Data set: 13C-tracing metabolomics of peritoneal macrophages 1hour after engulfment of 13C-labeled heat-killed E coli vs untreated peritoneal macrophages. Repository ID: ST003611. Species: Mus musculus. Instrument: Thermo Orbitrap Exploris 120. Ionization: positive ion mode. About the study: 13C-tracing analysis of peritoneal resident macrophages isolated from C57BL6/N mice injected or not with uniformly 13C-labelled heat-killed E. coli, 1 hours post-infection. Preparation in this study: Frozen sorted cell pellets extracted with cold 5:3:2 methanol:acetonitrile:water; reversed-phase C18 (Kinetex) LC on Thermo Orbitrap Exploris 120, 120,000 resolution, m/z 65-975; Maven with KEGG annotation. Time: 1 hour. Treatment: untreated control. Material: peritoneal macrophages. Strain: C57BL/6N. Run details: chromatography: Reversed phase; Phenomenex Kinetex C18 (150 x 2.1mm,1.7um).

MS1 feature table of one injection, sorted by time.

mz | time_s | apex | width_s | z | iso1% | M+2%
215.125 | 107 | 8.3e5 | 1 | 1 | 8 | -
189.149 | 107 | 6.5e5 | 2 | 1 | 10 | -
253.141 | 107 | 4.0e5 | 2 | - | - | -
241.204 | 107 | 1.6e5 | 1 | - | - | -
213.148 | 107 | 1.3e5 | 2 | - | - | -
239.125 | 107 | 8.3e4 | 5 | - | - | -
90.008 | 107 | 8.1e4 | 5 | - | - | -
171.138 | 107 | 1.1e6 | 2 | 1 | 9 | -
211.130 | 107 | 1.0e6 | 2 | 1 | 12 | -
260.186 | 107 | 7.1e5 | 1 | - | - | -
304.212 | 107 | 3.2e5 | 1 | - | - | -
398.157 | 107 | 2.6e5 | 1 | - | - | -
149.023 | 107 | 1.6e5 | 1 | - | - | -
734.885 | 107 | 1.5e5 | 1 | - | - | -
731.726 | 107 | 1.2e5 | 1 | - | - | -
213.112 | 107 | 8.9e4 | 6 | - | - | -
231.159 | 107 | 6.6e4 | 2 | - | - | -
180.065 | 107 | 4.1e5 | 1 | - | - | -
459.257 | 107 | 3.2e5 | 2 | 1 | 26 | -
210.110 | 107 | 1.7e5 | 1 | - | - | -
170.118 | 107 | 1.5e5 | 1 | - | - | -
90.008 | 107 | 1.1e5 | 3 | - | - | -
437.275 | 107 | 9.1e4 | 2 | - | - | -
117.091 | 107 | 8.5e4 | 1 | - | - | -
188.128 | 107 | 8.5e4 | 1 | - | - | -
223.094 | 107 | 7.9e4 | 5 | - | - | -
419.264 | 107 | 7.4e4 | 2 | - | - | -
257.172 | 107 | 6.2e4 | 2 | - | - | -
113.096 | 107 | 1.2e6 | 1 | - | - | -
691.912 | 107 | 3.1e5 | 1 | - | - | -
149.117 | 107 | 2.6e5 | 1 | - | - | -
239.175 | 107 | 1.4e5 | 3 | - | - | -
169.086 | 107 | 1.3e5 | 2 | - | - | -
259.202 | 107 | 1.3e5 | 1 | - | - | -
183.101 | 107 | 1.3e5 | 8 | - | - | -
198.128 | 107 | 9.9e4 | 1 | - | - | -
159.084 | 107 | 9.1e4 | 4 | - | - | -
307.115 | 107 | 6.5e4 | 1 | - | - | -
95.086 | 107 | 6.2e4 | 1 | - | - | -
255.157 | 108 | 3.0e5 | 2 | - | - | -
